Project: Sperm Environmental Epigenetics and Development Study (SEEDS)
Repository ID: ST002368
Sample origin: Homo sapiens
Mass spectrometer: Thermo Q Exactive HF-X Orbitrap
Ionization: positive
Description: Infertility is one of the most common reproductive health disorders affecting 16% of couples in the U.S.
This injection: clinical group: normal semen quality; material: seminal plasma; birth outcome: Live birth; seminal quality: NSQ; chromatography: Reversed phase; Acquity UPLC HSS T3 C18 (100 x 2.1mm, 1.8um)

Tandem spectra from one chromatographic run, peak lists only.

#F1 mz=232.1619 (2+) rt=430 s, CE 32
55.0546;5.3  58.0654;9.0  81.0698;13.6  84.0809;14.0  85.0284;8.7  112.1119;7.1  130.1120;4.1  165.1138;12.0  167.1305;5.0  174.1198;9.0  183.9116;8.4  187.1641;21.1  188.1168;7.5  200.1524;9.4  201.1661;6.3  214.1512;5.9  215.1773;31.4  223.1530;5.3  224.1827;100.0  336.2542;7.2  365.2428;4.4  407.3268;11.6

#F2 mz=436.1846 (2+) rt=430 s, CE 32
70.0652;18.0  81.0697;19.8  84.0810;19.0  99.0808;10.4  110.0716;17.9  112.1131;9.2  130.0659;21.7  159.0921;43.9  188.0720;9.9  302.1742;10.6  312.1328;14.2  320.1886;16.8  321.1345;26.8  353.2095;13.5  372.2494;11.8  382.2302;8.5  397.7878;8.2  400.2475;44.1  405.1646;8.8  414.1723;100.0  414.6773;36.7  418.2560;75.7

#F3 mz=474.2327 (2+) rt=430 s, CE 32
70.0652;49.5  84.0441;54.3  84.0808;81.3  87.0554;85.5  88.0393;50.1  110.0716;100.0  129.1020;72.0  130.0654;57.9  159.0931;80.0  171.0769;44.8  188.0697;73.8  188.1033;54.2  315.1924;46.9  456.2135;46.1  462.8954;45.4  465.2306;44.3  465.7264;63.8  468.5714;59.0  536.2520;92.5  560.6387;50.3  603.3221;63.6  732.3718;78.6

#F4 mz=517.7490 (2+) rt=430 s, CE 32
72.0809;86.7  84.0447;44.3  84.0809;40.1  86.0964;100.0  101.0709;25.4  110.0712;61.7  116.0705;12.7  120.0813;47.4  129.1022;56.1  136.0759;90.3  171.0772;12.6  187.1447;19.5  209.0915;12.6  226.1213;15.3  243.1442;13.8  244.0943;17.0  245.0787;14.5  477.7298;12.6  503.2565;28.6  666.3167;34.5  674.2920;16.0  765.4005;12.8

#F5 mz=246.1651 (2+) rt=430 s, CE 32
70.0652;9.9  81.0699;8.9  85.0285;12.6  114.1029;11.8  145.1241;5.5  165.9014;5.0  168.1260;6.1  168.9248;9.3  183.9123;100.0  185.9278;13.6  188.1220;7.6  199.9430;37.9  201.9228;23.4  203.9384;15.4  213.9593;31.2  215.1647;13.0  217.9542;42.1  228.1530;10.5  231.9693;27.7  237.1607;39.6  237.6599;8.3  246.1658;23.2

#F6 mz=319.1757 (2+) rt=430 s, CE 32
59.3225;16.7  80.3321;19.2  81.0699;38.7  99.0798;26.7  110.0713;69.6  128.5691;19.9  130.0501;23.6  132.5039;21.7  156.0769;99.7  172.8521;19.2  175.1196;25.3  179.5557;18.7  202.8733;87.5  203.8796;24.1  218.8689;100.0  220.8846;69.9  221.3332;17.4  302.7968;23.3  304.9438;31.5  322.9539;42.1  625.2386;23.9

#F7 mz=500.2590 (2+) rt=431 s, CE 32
70.0652;12.3  72.0809;98.8  88.0396;12.3  113.0710;31.6  114.0552;14.5  141.0656;9.5  152.0705;12.2  183.1123;9.3  195.1132;14.7  201.1237;17.1  212.1394;100.0  229.1188;12.8  239.1516;9.7  240.1333;57.1  251.1391;13.3  416.1771;10.4  532.2724;36.3  661.3139;43.3  662.3228;9.3  760.3837;82.7  761.3882;22.1  869.4377;11.2

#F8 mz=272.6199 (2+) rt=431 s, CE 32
85.0285;4.6  95.0603;3.0  110.0713;35.6  111.0558;3.1  156.0769;40.7  202.9113;7.8  216.8908;3.1  218.8683;3.3  220.8822;3.2  230.9076;4.5  241.1083;4.6  257.9040;3.1  258.9015;18.1  263.6147;23.9  264.1174;7.5  272.6203;100.0  281.6262;11.6  282.1308;3.2  288.6330;3.5  371.1528;12.8  389.1628;19.5  390.1725;3.4

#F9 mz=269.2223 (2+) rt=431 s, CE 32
58.0657;11.3  72.0446;12.8  81.0702;13.1  84.0447;9.0  84.0809;100.0  98.0962;21.5  112.1122;52.8  119.5992;21.8  127.1228;22.2  128.1125;48.3  129.1038;8.9  129.1383;62.4  155.1543;8.9  181.0840;11.0  229.2394;30.1  242.6993;10.4  245.1903;14.7  251.2108;15.9  251.7065;15.5  260.2166;31.0  260.7180;11.7  263.2028;21.4

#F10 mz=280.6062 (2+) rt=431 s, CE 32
104.1074;6.7  110.0713;39.1  156.0770;47.3  221.0201;9.0  230.5880;5.5  239.5928;60.6  240.0912;19.2  248.5996;10.1  253.5932;12.8  262.0974;6.8  262.5960;100.0  263.0981;22.1  263.1588;5.6  264.6324;9.8  265.0200;6.7  271.1030;12.3  271.6013;96.6  272.1013;26.6  280.6068;51.7  283.0327;8.4  299.0619;72.8  387.1290;11.0

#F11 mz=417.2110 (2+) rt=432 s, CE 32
70.0655;11.3  72.0812;8.0  74.0603;36.1  84.0444;22.7  84.0814;10.0  102.0547;8.7  110.0714;25.5  115.0892;7.7  120.0803;8.5  124.9250;8.0  140.0715;12.9  160.5084;10.1  168.0657;11.8  173.3003;8.7  188.0716;14.6  203.1033;31.0  231.0997;13.7  269.1279;9.1  417.2050;100.0  544.0948;9.7  603.3228;35.4

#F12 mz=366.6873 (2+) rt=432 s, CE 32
84.0446;41.8  84.0806;87.5  86.0958;46.5  90.1315;17.9  102.0550;21.0  110.0711;38.4  132.2173;19.4  133.4430;20.9  138.0545;25.2  162.9444;20.5  206.7246;20.4  236.1668;37.3  237.1654;56.2  305.2238;21.2  322.2603;100.0  357.7068;31.4  369.2053;24.1  512.7491;22.2  603.1029;21.1

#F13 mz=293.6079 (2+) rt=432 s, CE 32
54.1981;11.0  56.5770;13.5  91.5840;11.8  136.9316;15.8  172.9538;14.7  207.6011;13.5  216.6058;27.6  247.5844;100.0  248.0870;28.0  248.9011;35.1  256.5896;44.6  257.0873;15.2  275.6003;26.2  279.9173;23.0  284.6011;63.6  293.6084;24.3  302.8114;14.5  346.7382;14.8

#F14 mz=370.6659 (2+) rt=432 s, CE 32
84.0803;85.6  110.0715;100.0  139.4279;79.0  186.7673;70.1  202.5862;73.2  451.3819;86.3

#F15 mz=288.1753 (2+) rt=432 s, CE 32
81.0697;8.3  84.0808;82.5  85.0648;7.8  110.0714;94.6  129.1025;9.3  156.0768;28.4  258.1473;13.3  263.6147;14.5  270.6597;7.4  272.6202;100.0  279.1698;50.2  279.6732;24.9  281.6245;8.8  288.1777;72.2  314.2126;10.5  371.1510;7.3  389.1611;11.7  392.2798;20.4  429.2390;8.3  437.3029;35.1  438.3031;7.8  447.2526;7.6

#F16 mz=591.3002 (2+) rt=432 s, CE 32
84.0444;63.6  84.0810;31.2  86.0964;72.5  101.0711;25.3  102.0551;35.2  110.0714;100.0  129.1021;39.7  136.0758;35.6  141.0656;43.8  159.0763;52.0  185.1659;16.9  187.0717;40.6  226.1185;18.0  498.2669;47.8  582.2973;19.5  596.3562;35.3  707.3753;17.6  724.4134;72.8  725.4176;23.6  823.4784;18.8  880.5043;18.6  995.5469;30.8

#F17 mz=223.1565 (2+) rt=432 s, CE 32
207.0323;6.7  225.0429;100.0  227.0220;9.8

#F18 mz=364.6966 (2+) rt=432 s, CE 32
70.0651;17.0  84.0444;17.3  84.0808;68.6  86.0968;26.3  110.0716;69.0  116.0707;25.9  133.0620;23.7  136.0755;100.0  167.0933;16.6  182.0819;25.2  195.0887;31.5  236.1644;63.7  299.1990;17.1  320.2231;25.1  321.2541;72.3  337.6849;19.2  346.6920;27.2  355.6920;17.3  376.1656;32.0  454.2708;16.0  484.3223;20.8  653.3494;19.1

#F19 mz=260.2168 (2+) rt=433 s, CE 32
58.0654;45.7  72.0446;39.1  84.0439;19.5  84.0809;98.3  85.0285;100.0  98.0962;36.7  112.1124;82.2  119.5988;51.4  128.1141;64.0  129.1383;32.7  168.9244;23.8  183.9126;28.6  185.9271;25.1  201.1129;38.5  203.9390;34.2  213.9590;37.1  227.9365;28.6  231.9700;29.8  242.6992;17.9  251.1383;21.1  251.7040;83.8  252.2054;27.8

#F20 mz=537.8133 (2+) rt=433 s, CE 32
84.0448;11.7  84.0810;30.4  86.0965;13.8  110.0715;33.8  112.1122;46.7  127.1235;5.2  129.1056;11.0  129.1388;74.2  155.0929;4.3  201.1238;5.8  203.2232;100.0  204.2252;7.2  463.3541;6.5  522.2742;5.3  522.6199;8.8  537.8123;27.5

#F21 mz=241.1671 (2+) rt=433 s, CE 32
55.0546;35.0  81.0699;39.1  84.0811;59.7  93.0702;20.5  99.0802;29.6  165.1150;46.2  174.1213;23.8  183.9130;100.0  188.1188;19.9  200.1538;65.1  201.9246;24.0  209.1589;37.2  210.9896;25.1  214.1542;24.5  223.1567;95.2  227.0201;95.5  227.9412;23.1  229.0009;76.8  243.0223;47.6  259.0504;19.2  353.2425;28.1  404.3194;18.5

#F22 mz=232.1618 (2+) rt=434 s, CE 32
55.0543;34.1  84.0809;49.9  85.0284;48.0  143.0702;20.2  151.1177;42.7  153.1030;17.3  165.1138;94.5  165.6164;20.2  166.1231;14.6  173.0812;17.5  179.1302;23.2  183.9114;20.0  186.1562;22.6  188.1182;16.3  191.1481;18.8  191.6440;20.9  200.1534;100.0  200.6561;27.7  215.1760;18.1  224.1838;28.9  345.2545;28.1  391.2635;15.2

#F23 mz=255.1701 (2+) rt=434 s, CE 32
55.0548;5.5  72.0807;9.9  79.0544;4.3  81.0699;100.0  97.0761;8.0  99.0804;70.2  114.1026;92.7  174.1266;5.7  188.1229;11.2  197.1272;6.0  215.1662;7.3  228.1545;9.9  236.1640;4.5  237.1596;26.5  237.6622;6.2  246.1648;8.3  290.2111;57.6  291.2137;7.8  332.2350;7.8  349.2592;39.1  350.2607;8.3

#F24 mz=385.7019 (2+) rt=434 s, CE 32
56.0498;17.4  59.0505;13.7  59.3751;13.8  74.0600;100.0  84.0442;44.2  87.9007;14.2  110.0710;57.3  113.4687;13.8  136.0769;71.0  136.0976;18.1  156.0770;78.6  237.1239;28.8  269.8770;17.3  315.2021;29.4  356.8830;14.9  362.6966;30.5  367.6908;55.8  376.7070;31.1  442.2693;19.3  488.2704;33.4  553.0851;16.4  651.3273;24.6

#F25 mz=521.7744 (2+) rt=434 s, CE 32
84.0444;49.8  84.0809;30.2  86.0965;37.7  102.0550;100.0  129.1023;77.4  140.0703;33.0  147.1130;39.3  185.0927;23.7  195.0767;26.2  213.0873;27.6  226.1192;27.2  241.0821;47.6  244.1296;24.3  259.0922;43.8  261.1555;92.9  324.1172;24.8  342.1285;30.3  360.2245;84.1  459.2923;69.8  471.1713;60.9  572.3759;32.4  584.2545;26.9

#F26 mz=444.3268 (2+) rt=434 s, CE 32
69.0699;15.0  70.0654;13.1  72.0809;11.0  81.0703;8.4  84.0448;8.7  84.0810;50.4  86.0963;30.3  98.0964;19.8  110.0713;45.5  112.1121;78.0  120.0799;10.7  129.1379;15.9  317.2170;10.9  377.2821;8.4  417.3096;13.4  426.3166;15.5  426.8128;14.7  434.8149;39.9  435.3179;87.1  435.8256;43.0  444.3327;100.0  469.2231;8.0

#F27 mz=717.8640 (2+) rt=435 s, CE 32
101.0711;14.6  102.0551;7.3  110.0715;100.0  129.1029;14.1  130.0498;7.6  136.0757;56.6  147.0775;9.3  185.1654;51.0  186.1685;7.4  213.1602;21.6  249.0996;7.7  267.1109;9.6  501.2387;8.4  630.2849;12.6  713.8619;20.3  744.3315;16.7  879.3937;8.8  885.0674;16.4  885.4167;9.2  907.3909;8.8  918.0911;7.7  979.9821;14.1

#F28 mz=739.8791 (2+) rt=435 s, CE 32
110.0715;100.0  111.0745;7.2  120.0810;14.9  129.1022;19.6  136.0752;10.1  155.0915;7.6  221.1030;4.2  226.1186;4.2  249.1010;5.8  266.1250;8.7  367.2100;7.0  395.2023;8.5  691.3429;4.2  722.3896;4.6  725.8724;4.4  728.6277;13.4  728.8779;5.2  731.8680;19.6  743.8880;4.2  744.3798;4.5  912.4861;4.6  1083.5216;5.6

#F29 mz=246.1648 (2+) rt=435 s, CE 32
70.0654;10.8  81.0704;25.1  85.0285;28.4  99.0809;9.3  114.1025;31.0  157.0880;9.4  168.9270;10.0  183.9124;100.0  185.9279;11.7  187.0973;8.6  188.1242;11.1  199.9431;37.2  201.9227;21.0  203.9375;15.5  213.9584;32.1  215.1650;12.5  217.9537;49.2  223.1640;5.9  231.9687;24.4  237.1571;26.8  290.2109;8.9  349.2599;6.4

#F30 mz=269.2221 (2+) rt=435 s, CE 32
81.0701;23.9  84.0806;100.0  98.0958;28.2  109.9131;18.0  112.1121;80.6  119.5994;26.2  123.0417;32.1  127.1225;29.9  128.1132;48.7  129.1385;74.6  181.0834;41.4  229.2419;28.9  251.2106;54.3  251.7030;27.2  260.2096;39.5

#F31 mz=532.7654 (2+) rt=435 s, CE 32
84.0445;7.2  84.0809;14.7  86.0966;7.1  102.0548;10.4  110.0716;7.9  129.1023;15.1  130.0861;6.1  140.0708;3.7  147.1131;6.0  185.0938;3.0  226.1190;2.9  241.0806;3.8  259.0920;3.7  261.1567;3.3  283.1393;2.9  342.1297;3.1  471.1713;7.5  493.1505;4.9  532.7665;100.0  584.2540;3.0  599.2729;3.6  918.4216;3.6

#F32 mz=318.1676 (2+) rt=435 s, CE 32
81.0698;4.1  84.0447;10.6  95.0600;5.0  110.0714;38.4  130.0502;11.1  136.0757;5.4  156.0768;100.0  157.0795;4.1  178.0969;9.9  222.0880;4.8  235.6346;5.1  267.1078;4.5  268.6437;7.4  297.1837;17.7  309.1667;4.4  315.1949;23.1  316.1970;4.5  333.2035;8.5

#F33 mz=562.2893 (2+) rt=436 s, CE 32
83.0607;6.0  84.0445;35.4  84.0809;17.0  86.0965;52.2  101.0710;12.2  102.0552;11.2  110.0715;100.0  120.0809;38.6  129.1023;26.8  136.0756;19.1  181.0610;7.9  195.0850;6.5  213.0979;18.6  217.0808;8.1  227.0660;8.0  245.0772;11.1  337.1498;7.3  355.1611;14.0  545.2915;5.8  596.3512;9.7  707.3878;5.8  724.4111;14.4

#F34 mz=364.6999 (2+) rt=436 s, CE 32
84.0447;100.0  84.0805;40.8  86.0961;47.7  101.0706;33.8  110.0712;41.0  122.0965;25.1  132.1019;20.7  136.0752;18.8  197.1291;42.0  215.9890;29.6  236.1657;35.6  243.1357;17.3  243.6367;22.3  302.7749;18.5  315.6641;18.9  321.2493;24.8  328.1967;18.8  336.9276;31.9

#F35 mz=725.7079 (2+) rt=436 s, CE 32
101.0711;10.9  102.0557;7.8  106.5139;7.1  110.0715;100.0  120.0810;11.9  129.1025;23.6  130.0497;11.6  136.0768;21.8  147.0760;6.6  156.0762;8.3  185.1653;11.4  615.6472;10.3  615.9796;10.4  616.3224;12.4  684.3520;8.7  707.3679;8.0  716.3572;11.0  717.3472;11.2  922.9892;7.4  923.4667;16.1  923.9535;11.1  1377.5699;7.1

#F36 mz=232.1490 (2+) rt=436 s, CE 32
55.0547;33.9  84.0809;59.2  85.0284;47.2  143.0705;31.8  151.1181;38.8  165.1136;100.0  165.6173;16.6  173.0809;17.8  174.1268;17.0  179.1305;21.6  183.9116;44.3  191.1505;29.6  191.6453;17.1  193.0589;17.3  199.6476;14.2  200.1540;92.7  209.1600;16.4  214.1519;14.8  217.9545;21.7  224.1823;21.2  345.2545;29.4  391.2644;15.0

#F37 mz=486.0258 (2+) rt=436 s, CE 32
70.0653;9.3  84.0442;11.3  84.0811;28.2  86.0965;58.2  87.0549;10.7  88.0392;24.4  110.0715;76.7  129.1026;34.7  141.1022;12.7  156.0767;41.4  183.1121;8.6  201.1238;100.0  229.1190;10.8  267.1079;9.0  444.2832;11.9  468.2542;10.7  560.3267;15.7  560.6464;14.0  566.3292;49.0  566.6552;19.2  571.9937;18.8  572.3238;19.6

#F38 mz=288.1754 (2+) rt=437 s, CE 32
55.6494;12.3  67.0540;11.0  69.8646;9.0  81.0701;15.8  84.0808;100.0  91.0537;14.0  95.0854;16.8  99.0442;14.1  129.1023;31.4  134.5687;16.7  147.1123;12.3  148.5669;22.7  157.0786;62.7  209.0917;27.6  215.6744;18.0  254.1133;12.8  272.6200;29.6  279.1698;34.0  288.1725;83.3  302.8029;17.3

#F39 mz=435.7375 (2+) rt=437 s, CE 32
70.0652;15.4  72.0808;100.0  88.0391;15.4  113.0709;29.1  114.0549;17.0  141.0662;9.7  152.0704;13.9  195.1125;14.6  201.1239;12.3  212.1393;83.8  229.1181;10.9  239.1488;9.7  240.1337;35.4  251.1392;18.5  274.1879;11.5  279.1346;10.8  287.1341;14.5  403.2297;38.9  405.7035;18.9  532.2719;37.9  631.3406;63.9  632.3468;15.4

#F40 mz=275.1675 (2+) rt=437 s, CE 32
110.0714;17.3  206.1597;14.7  206.6613;4.6  214.1586;4.7  220.1569;40.1  220.6593;10.5  229.1621;39.4  229.6624;8.2  243.1592;14.5  252.1648;100.0  252.6664;28.5  266.1632;5.1  275.1679;55.3

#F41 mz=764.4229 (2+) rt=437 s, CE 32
110.0715;67.9  129.1022;97.9  130.0500;46.2  147.0766;70.6  185.1648;100.0  212.1026;35.5  213.0885;30.2  213.1593;58.7  226.1183;39.0  231.0973;38.8  241.0809;35.9  243.1432;54.2  257.1212;44.2  258.1081;45.2  275.1345;34.3  341.2237;34.2  403.2307;45.5  517.2728;84.6  616.3400;82.2  715.4100;45.7  813.4318;35.6  912.5012;33.3

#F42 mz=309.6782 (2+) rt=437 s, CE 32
81.0703;30.2  84.0443;35.6  84.0809;11.0  99.0810;14.8  110.0714;91.6  130.0499;52.1  152.5800;27.2  156.0770;47.2  204.6383;21.8  208.8836;18.3  218.8700;13.7  227.6374;10.3  246.1578;12.8  249.0879;23.5  255.1615;12.0  262.8980;11.7  263.1031;36.6  269.1571;13.8  286.6747;45.3  287.1762;17.3  309.6786;100.0  334.2347;12.6

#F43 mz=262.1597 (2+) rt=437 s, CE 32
58.6688;8.0  78.4879;7.8  84.0812;10.4  84.9020;7.1  84.9601;11.5  116.0706;100.0  120.0811;79.5  124.4002;7.5  171.0439;8.5  209.6389;21.4  216.4289;11.3  232.6418;19.5  248.9003;9.7  253.2083;10.5  392.7556;7.9  457.5345;8.4

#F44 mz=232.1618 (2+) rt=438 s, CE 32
55.0547;27.5  72.0810;16.7  84.0813;38.6  85.0281;51.4  143.0701;29.5  151.1180;28.8  165.1138;61.3  173.0812;18.5  173.1311;14.5  174.1258;18.4  183.9123;46.7  187.1644;20.5  191.1486;24.3  193.0574;17.0  200.1539;48.2  200.6562;19.3  202.0620;23.2  209.1594;14.2  215.1775;31.9  217.9539;22.6  224.1827;100.0  345.2559;19.6

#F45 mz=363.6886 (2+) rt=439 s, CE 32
84.0807;16.1  110.0713;59.1  122.0716;19.3  136.0757;69.9  149.1203;16.0  165.0551;18.7  167.0934;33.3  178.0605;26.1  182.0813;23.9  195.0873;61.9  234.1477;31.0  236.1544;10.6  297.1858;33.6  315.1954;35.7  318.2068;100.0  319.1391;14.1  333.2108;11.6  345.6779;32.5  354.6830;12.0  376.1592;25.6  509.2750;10.8  527.2843;11.1

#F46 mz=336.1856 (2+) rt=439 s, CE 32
91.0545;5.7  110.0712;44.9  119.0491;7.9  136.0758;100.0  137.0800;5.4  156.0770;63.5  159.1159;5.6  201.1273;5.9  288.1448;7.2  299.1993;8.7  301.1285;9.4  304.1750;6.9  309.1717;13.3  313.1830;10.1  317.2087;5.3  318.1730;20.0  318.6790;8.6  319.1390;24.6  444.2852;12.6  462.2977;9.9  472.2737;6.6  490.2895;8.3

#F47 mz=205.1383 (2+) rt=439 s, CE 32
81.0698;8.5  84.0807;10.2  84.9594;8.5  109.0658;11.1  118.0760;19.2  127.0765;8.9  127.9561;28.7  133.0810;21.5  139.0814;37.1  144.9583;8.9  145.9662;48.7  149.0231;14.3  159.9463;18.7  163.9786;16.2  169.1015;36.8  172.9860;23.0  177.9566;53.7  187.0021;9.9  187.1092;36.6  190.9960;100.0  191.9713;54.0  196.1335;27.7

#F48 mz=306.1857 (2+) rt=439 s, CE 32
81.0699;14.0  84.0445;8.9  84.0810;14.4  99.0809;7.0  109.0653;6.6  111.0807;5.7  129.1031;13.7  130.0497;5.0  130.0869;7.7  138.0907;17.9  147.1130;7.7  169.1014;23.0  186.1186;8.3  187.1116;25.8  205.1222;100.0  206.1264;12.2  209.0926;5.4  226.1182;4.9  261.1535;13.3  312.1917;6.6  354.2071;7.3  371.2287;32.3

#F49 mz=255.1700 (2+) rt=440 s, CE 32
55.0545;16.7  81.0700;45.4  83.0853;14.4  84.0808;19.4  84.9591;13.1  93.0698;20.1  99.0804;22.5  110.0706;15.8  111.0804;21.6  114.1028;100.0  168.1257;17.4  215.1649;32.0  223.0632;15.8  224.1705;17.1  237.1599;69.9  240.9362;22.7  241.0360;28.4  246.1650;33.4  278.2105;31.4  290.2139;19.0  337.2588;26.4  349.2597;20.8

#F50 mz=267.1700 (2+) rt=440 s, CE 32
74.3361;34.8  81.0700;100.0  84.0805;58.7  99.0799;45.3  109.8171;35.4  110.0721;72.6  120.0810;82.6  169.0392;41.5  196.0988;41.3  209.0766;57.4  236.1693;46.6  249.1064;56.6  249.1636;40.7  258.1653;45.8  417.1513;41.3

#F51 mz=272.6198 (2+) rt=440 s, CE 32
55.0545;8.2  60.0810;4.1  85.0285;100.0  110.0714;25.1  111.0807;26.1  129.0909;16.0  156.0770;46.7  200.5620;4.6  213.1123;59.1  214.1143;5.1  233.5867;5.2  254.6093;19.6  258.9012;6.2  263.6144;12.2  272.6197;4.7  311.0941;6.9  329.1065;7.7  353.1424;8.5  371.1528;11.2  454.1639;10.2

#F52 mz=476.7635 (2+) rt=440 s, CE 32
84.0444;38.5  86.0964;100.0  101.0711;28.0  110.0715;43.7  129.0664;11.5  132.1021;17.5  152.0560;18.7  223.1555;20.2  245.1848;14.7  251.1519;24.3  281.6400;19.2  290.6460;10.7  299.1583;18.8  337.1569;7.6  354.6740;17.3  365.1938;8.0  434.2165;6.5  452.2258;10.4  458.2393;8.4  580.2779;13.8  708.3456;37.3  709.3401;10.5

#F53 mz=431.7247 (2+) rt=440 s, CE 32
70.0654;23.8  88.0392;15.6  110.0714;100.0  120.0808;31.4  130.0658;32.0  159.0921;28.2  236.0677;15.4  253.0926;37.2  387.2319;15.5  388.2455;17.7  392.8836;33.6  393.2202;19.7  419.5476;20.7  425.2233;44.2  425.5562;38.2  425.8904;17.1  435.3217;16.9  462.7828;33.2  463.2845;24.8  481.3270;20.4  520.2947;56.7  520.7944;28.9

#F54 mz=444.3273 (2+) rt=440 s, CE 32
70.0647;13.7  72.0805;18.7  81.0696;27.8  84.0444;13.1  84.0807;57.5  86.0959;12.2  110.0716;94.5  112.0868;27.5  112.1123;100.0  129.1385;25.5  156.0778;12.1  187.1097;15.0  299.2013;13.4  417.3008;17.1  417.7999;17.5  425.8102;15.4  426.2941;37.7  426.8076;29.6  427.2666;23.4  434.8195;73.7  435.3190;97.1  435.8208;31.1

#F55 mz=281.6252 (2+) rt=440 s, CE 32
73.0475;5.0  80.3354;4.8  81.0702;4.6  84.0806;6.3  110.0719;13.7  154.8931;4.6  156.0772;14.8  164.1366;5.2  208.8868;4.9  236.8751;8.6  253.8805;13.1  254.6099;10.4  263.6128;10.4  264.1131;7.3  265.0198;6.0  272.6119;18.3  299.0619;100.0  300.0595;25.6  454.1478;5.5  551.2321;5.7

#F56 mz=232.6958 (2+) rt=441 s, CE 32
55.0549;19.7  84.0810;34.3  84.9598;15.3  85.0287;58.3  143.0706;35.6  151.1176;16.7  155.0385;17.7  165.1139;51.4  173.0491;73.8  173.0804;17.0  183.9126;52.2  187.1664;20.6  199.9439;15.7  200.1546;45.6  201.0460;100.0  205.0119;26.4  215.1787;32.0  217.9545;23.5  219.0251;59.2  224.1837;87.5  224.6848;21.2  407.3238;16.0

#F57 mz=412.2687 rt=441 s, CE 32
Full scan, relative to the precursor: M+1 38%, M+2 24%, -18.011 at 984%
84.0452;4.4  110.0720;9.9  154.1235;8.0  172.0992;4.7  172.1333;100.0  190.1443;23.9  412.2686;4.8

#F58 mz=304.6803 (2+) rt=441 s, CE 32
81.0701;47.9  84.0446;43.4  84.0810;21.9  85.0285;100.0  99.0809;32.6  110.0718;19.2  112.1127;12.5  130.0512;30.6  145.0503;17.9  202.8748;27.0  218.8694;59.5  220.8841;32.5  240.1554;26.3  246.6436;12.2  249.1601;27.6  264.1629;12.2  272.1660;11.4  272.6692;11.8  281.1682;37.9  363.2302;18.5  479.3077;15.9  492.2779;11.9

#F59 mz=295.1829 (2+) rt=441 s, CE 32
84.0442;8.4  136.9316;14.4  154.9418;12.7  190.8712;8.0  199.6042;7.4  208.6090;17.8  208.8822;12.1  217.6135;23.7  236.8769;16.7  239.5869;18.1  248.5922;100.0  249.0944;33.0  250.8935;18.9  254.8870;7.4  257.5974;55.9  258.0997;13.7  268.9037;9.5  272.1821;15.9  276.6053;10.1  285.6093;36.8  286.1105;10.8  295.1853;22.0

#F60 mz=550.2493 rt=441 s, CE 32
248.1646;5.6  266.1750;4.2  360.2530;8.6  378.2635;25.1  396.2743;100.0  458.2292;7.9  476.2425;4.7  532.2679;6.6

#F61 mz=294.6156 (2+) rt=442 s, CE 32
136.9313;15.1  154.9424;11.1  199.6040;8.7  201.5550;7.3  208.6088;13.9  208.8814;13.0  217.6154;21.5  235.0938;11.7  236.8772;22.7  239.5869;17.2  248.5924;100.0  248.9032;10.9  249.0933;28.1  250.8946;16.8  257.5975;50.2  258.0968;14.3  268.9047;12.2  276.6026;6.6  285.6097;37.1  286.1138;7.0  294.6153;35.2  360.2510;8.5

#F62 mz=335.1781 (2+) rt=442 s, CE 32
62.3642;12.7  72.0808;13.9  84.0816;22.1  99.0823;14.4  105.7516;12.6  110.0720;40.5  111.3724;12.4  112.1129;21.7  136.0749;22.2  156.0764;100.0  239.0425;13.5  299.1988;22.5  301.1336;18.8  316.6928;14.8  317.2112;36.1  319.1402;60.1  322.5823;12.9  543.5406;13.2

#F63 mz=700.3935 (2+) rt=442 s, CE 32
101.0711;63.0  102.0551;21.0  110.0713;21.0  129.1023;85.6  130.0498;25.8  147.0769;48.0  185.1649;100.0  209.0938;21.0  213.1594;54.2  226.1189;42.9  231.0973;28.8  243.1441;45.4  259.0927;23.0  275.1715;42.2  341.2195;25.0  389.2129;55.6  488.2880;55.4  585.3122;31.7  587.3578;31.4  594.3226;24.0  700.3895;53.2  1059.5630;36.1
